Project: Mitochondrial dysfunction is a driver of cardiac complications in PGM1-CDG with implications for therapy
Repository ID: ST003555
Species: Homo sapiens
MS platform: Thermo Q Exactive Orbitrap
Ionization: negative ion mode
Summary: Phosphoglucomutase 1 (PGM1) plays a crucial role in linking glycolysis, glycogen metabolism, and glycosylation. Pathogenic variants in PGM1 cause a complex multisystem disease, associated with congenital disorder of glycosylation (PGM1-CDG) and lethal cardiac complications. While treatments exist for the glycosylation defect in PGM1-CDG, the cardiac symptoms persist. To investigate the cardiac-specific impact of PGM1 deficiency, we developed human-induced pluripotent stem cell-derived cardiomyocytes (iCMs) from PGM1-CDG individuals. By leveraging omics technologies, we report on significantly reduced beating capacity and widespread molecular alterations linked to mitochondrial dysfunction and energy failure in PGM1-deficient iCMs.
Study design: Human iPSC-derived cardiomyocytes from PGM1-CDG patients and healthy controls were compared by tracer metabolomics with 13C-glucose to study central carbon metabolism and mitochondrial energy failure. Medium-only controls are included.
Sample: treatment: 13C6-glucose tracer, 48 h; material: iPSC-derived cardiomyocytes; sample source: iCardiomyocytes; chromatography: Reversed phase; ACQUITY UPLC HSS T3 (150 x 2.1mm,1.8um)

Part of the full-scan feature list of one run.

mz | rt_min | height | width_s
113.926 | 11.54 | 1.9e6 | 255
133.051 | 11.54 | 1.3e6 | 103
158.893 | 11.54 | 6.2e5 | 105
166.087 | 11.54 | 4.5e5 | 52
130.944 | 11.57 | 1.4e7 | 3
103.040 | 11.61 | 1.6e7 | 3
130.944 | 11.63 | 1.4e7 | 4
155.002 | 11.67 | 8.6e6 | 3
153.019 | 11.67 | 7.1e5 | 39
128.950 | 11.69 | 7.6e5 | 247
103.040 | 11.71 | 1.5e7 | 6
100.934 | 11.71 | 7.3e6 | 6
117.056 | 11.71 | 3.6e6 | 157
155.002 | 11.75 | 9.2e6 | 13
172.958 | 11.75 | 3.4e6 | 196
195.044 | 11.75 | 3.3e6 | 13
156.067 | 11.75 | 1.7e6 | 47
133.924 | 11.75 | 5.9e5 | 187
192.034 | 11.75 | 5.0e5 | 15
119.035 | 11.77 | 5.1e6 | 8
130.944 | 11.78 | 1.5e7 | 19
103.040 | 11.78 | 1.4e7 | 5
124.991 | 11.79 | 3.6e6 | 15
96.960 | 11.80 | 7.1e5 | 14
232.979 | 11.81 | 6.3e5 | 193
119.035 | 11.85 | 5.6e6 | 8
179.049 | 11.87 | 9.3e5 | 21
184.062 | 11.87 | 5.7e5 | 39
154.947 | 11.87 | 4.7e5 | 198
100.934 | 11.90 | 6.3e6 | 8
103.040 | 11.92 | 1.1e7 | 3
155.002 | 11.93 | 8.2e6 | 3
300.106 | 12.02 | 1.1e6 | 16
318.028 | 12.03 | 5.2e5 | 17
211.022 | 12.03 | 5.0e5 | 56
103.040 | 12.04 | 1.1e7 | 10
100.934 | 12.04 | 6.7e6 | 5
233.103 | 12.04 | 4.9e5 | 59
103.040 | 12.07 | 1.0e7 | 2
155.002 | 12.16 | 8.9e6 | 18
116.921 | 12.16 | 4.2e6 | 20
200.166 | 12.16 | 1.7e6 | 84
171.066 | 12.16 | 1.3e6 | 47
186.974 | 12.16 | 6.8e5 | 179
130.944 | 12.16 | 1.4e7 | 11
100.934 | 12.17 | 6.7e6 | 7
227.041 | 12.17 | 7.9e5 | 97
103.040 | 12.18 | 9.2e6 | 10
145.051 | 12.19 | 1.6e6 | 60
141.056 | 12.20 | 8.4e5 | 60
87.009 | 12.21 | 1.5e7 | 4
346.055 | 12.21 | 6.4e5 | 17
119.035 | 12.22 | 5.5e6 | 42
155.002 | 12.27 | 7.9e6 | 3
100.934 | 12.27 | 6.5e6 | 2
351.072 | 12.27 | 4.7e5 | 15
87.009 | 12.28 | 1.4e7 | 4
87.009 | 12.31 | 1.4e7 | 21
100.934 | 12.32 | 6.8e6 | 4
101.934 | 12.32 | 8.3e5 | 260
132.943 | 12.32 | 4.5e5 | 233
130.944 | 12.34 | 1.4e7 | 17
103.040 | 12.34 | 8.3e6 | 97
99.045 | 12.34 | 3.6e6 | 35
218.140 | 12.36 | 1.0e7 | 204
116.921 | 12.36 | 3.8e6 | 9
188.093 | 12.36 | 1.2e6 | 51
141.056 | 12.36 | 9.8e5 | 9
147.030 | 12.39 | 4.6e5 | 30
155.002 | 12.40 | 7.4e6 | 3
202.072 | 12.42 | 6.5e5 | 46
187.061 | 12.43 | 5.7e5 | 111
114.092 | 12.47 | 3.3e6 | 68
183.027 | 12.47 | 3.1e6 | 62
147.066 | 12.47 | 2.7e6 | 60
113.061 | 12.47 | 5.5e5 | 132
195.044 | 12.47 | 5.2e5 | 15
155.002 | 12.53 | 7.5e6 | 8
155.002 | 12.60 | 7.6e6 | 4
178.051 | 12.60 | 3.0e6 | 15
87.009 | 12.61 | 1.1e7 | 3
180.058 | 12.61 | 1.1e6 | 14
153.056 | 12.62 | 4.7e5 | 17
87.009 | 12.65 | 1.0e7 | 5
155.002 | 12.68 | 7.9e6 | 5
181.051 | 12.69 | 1.0e6 | 15
130.944 | 12.71 | 1.3e7 | 23
189.077 | 12.71 | 7.1e5 | 52
100.934 | 12.72 | 6.3e6 | 15
119.035 | 12.73 | 5.1e6 | 5
116.921 | 12.73 | 3.3e6 | 36
155.002 | 12.74 | 7.8e6 | 3
101.024 | 12.76 | 1.5e7 | 7
155.002 | 12.76 | 7.9e6 | 4
113.024 | 12.76 | 6.9e5 | 120
119.035 | 12.79 | 4.7e6 | 5
100.934 | 12.81 | 5.9e6 | 75
155.002 | 12.85 | 7.4e6 | 28
119.035 | 12.85 | 5.6e6 | 11
157.051 | 12.85 | 4.7e5 | 77
171.030 | 12.88 | 4.4e5 | 53
130.944 | 12.89 | 1.2e7 | 10
144.067 | 12.91 | 1.2e6 | 56
176.039 | 12.99 | 6.5e5 | 16
141.056 | 13.01 | 1.2e6 | 34
159.066 | 13.04 | 6.5e5 | 120
119.035 | 13.04 | 4.4e6 | 2
169.048 | 13.05 | 3.8e6 | 52
158.082 | 13.05 | 2.1e6 | 29
117.019 | 13.07 | 8.0e6 | 18
87.009 | 13.09 | 8.9e6 | 7
246.171 | 13.09 | 5.4e5 | 67
130.944 | 13.10 | 1.2e7 | 10
119.035 | 13.10 | 4.8e6 | 7
172.098 | 13.10 | 4.2e6 | 149
94.981 | 13.10 | 3.2e6 | 164
103.004 | 13.10 | 2.0e6 | 20
169.017 | 13.10 | 1.4e6 | 213
127.040 | 13.10 | 1.1e6 | 106
117.019 | 13.11 | 1.1e7 | 2
87.009 | 13.14 | 9.0e6 | 3
242.140 | 13.14 | 6.0e5 | 96
117.019 | 13.15 | 1.6e7 | 3
212.075 | 13.16 | 1.2e7 | 103
133.014 | 13.16 | 4.3e6 | 13
186.077 | 13.16 | 6.3e5 | 106
87.009 | 13.17 | 8.6e6 | 5
130.944 | 13.18 | 1.0e7 | 5
244.155 | 13.19 | 4.8e5 | 117
112.986 | 13.20 | 9.8e6 | 2
112.986 | 13.23 | 1.2e7 | 5
212.075 | 13.23 | 1.1e7 | 4
133.014 | 13.23 | 5.1e6 | 4
120.029 | 13.26 | 5.1e6 | 8
118.023 | 13.26 | 4.7e6 | 16
212.075 | 13.27 | 1.1e7 | 2
119.026 | 13.27 | 8.7e6 | 14
133.014 | 13.27 | 5.7e6 | 2
115.040 | 13.27 | 4.1e6 | 141
261.072 | 13.27 | 6.8e5 | 21
130.944 | 13.29 | 1.0e7 | 2
121.033 | 13.29 | 2.2e6 | 14
243.081 | 13.31 | 1.4e6 | 14
119.035 | 13.34 | 5.6e6 | 2
181.010 | 13.34 | 4.6e5 | 144
133.014 | 13.36 | 9.4e6 | 6
87.009 | 13.37 | 8.1e6 | 7
119.035 | 13.38 | 4.6e6 | 3
133.014 | 13.40 | 1.2e7 | 2
247.057 | 13.40 | 9.9e5 | 16
87.047 | 13.40 | 9.0e5 | 24
99.009 | 13.41 | 1.0e6 | 263
155.002 | 13.42 | 7.3e6 | 43
154.087 | 13.42 | 4.1e6 | 63
108.996 | 13.42 | 1.5e6 | 132
147.030 | 13.43 | 6.7e6 | 10
199.022 | 13.43 | 5.0e5 | 25
133.014 | 13.45 | 1.6e7 | 4
115.004 | 13.48 | 1.1e6 | 11
115.040 | 13.50 | 8.4e6 | 13
147.030 | 13.50 | 7.7e6 | 3
112.986 | 13.51 | 1.0e7 | 3
119.035 | 13.52 | 4.2e6 | 3
96.970 | 13.53 | 3.8e6 | 42
115.040 | 13.56 | 1.3e7 | 5
212.911 | 13.56 | 8.4e5 | 19
112.986 | 13.57 | 1.3e7 | 8
141.056 | 13.57 | 1.3e6 | 10
210.028 | 13.58 | 4.1e6 | 16
232.010 | 13.58 | 1.1e6 | 16
212.035 | 13.59 | 8.8e5 | 16
147.030 | 13.61 | 1.4e7 | 6
115.004 | 13.61 | 2.4e6 | 7
236.023 | 13.61 | 6.9e5 | 14
115.040 | 13.61 | 1.5e7 | 2
258.207 | 13.61 | 6.4e5 | 35
190.054 | 13.61 | 5.0e5 | 14
145.087 | 13.63 | 2.8e6 | 23
130.944 | 13.64 | 9.6e6 | 28
136.024 | 13.64 | 5.4e6 | 2
137.028 | 13.64 | 2.0e6 | 2
274.166 | 13.64 | 7.6e5 | 77
99.006 | 13.64 | 7.1e5 | 156
115.004 | 13.65 | 4.2e6 | 3
203.050 | 13.67 | 8.0e5 | 13
129.019 | 13.68 | 3.9e6 | 9
136.024 | 13.69 | 1.5e7 | 2
116.929 | 13.69 | 1.4e7 | 3
143.071 | 13.72 | 1.6e6 | 101
228.197 | 13.72 | 5.0e5 | 32
131.035 | 13.74 | 2.5e6 | 32
212.075 | 13.76 | 1.3e7 | 33
115.004 | 13.78 | 1.1e7 | 7
229.033 | 13.78 | 4.6e5 | 22
217.024 | 13.80 | 5.5e5 | 13
129.019 | 13.81 | 6.0e6 | 9
116.007 | 13.81 | 2.8e6 | 17
176.047 | 13.81 | 2.1e6 | 2
117.010 | 13.82 | 4.7e6 | 16
118.014 | 13.82 | 3.2e6 | 16
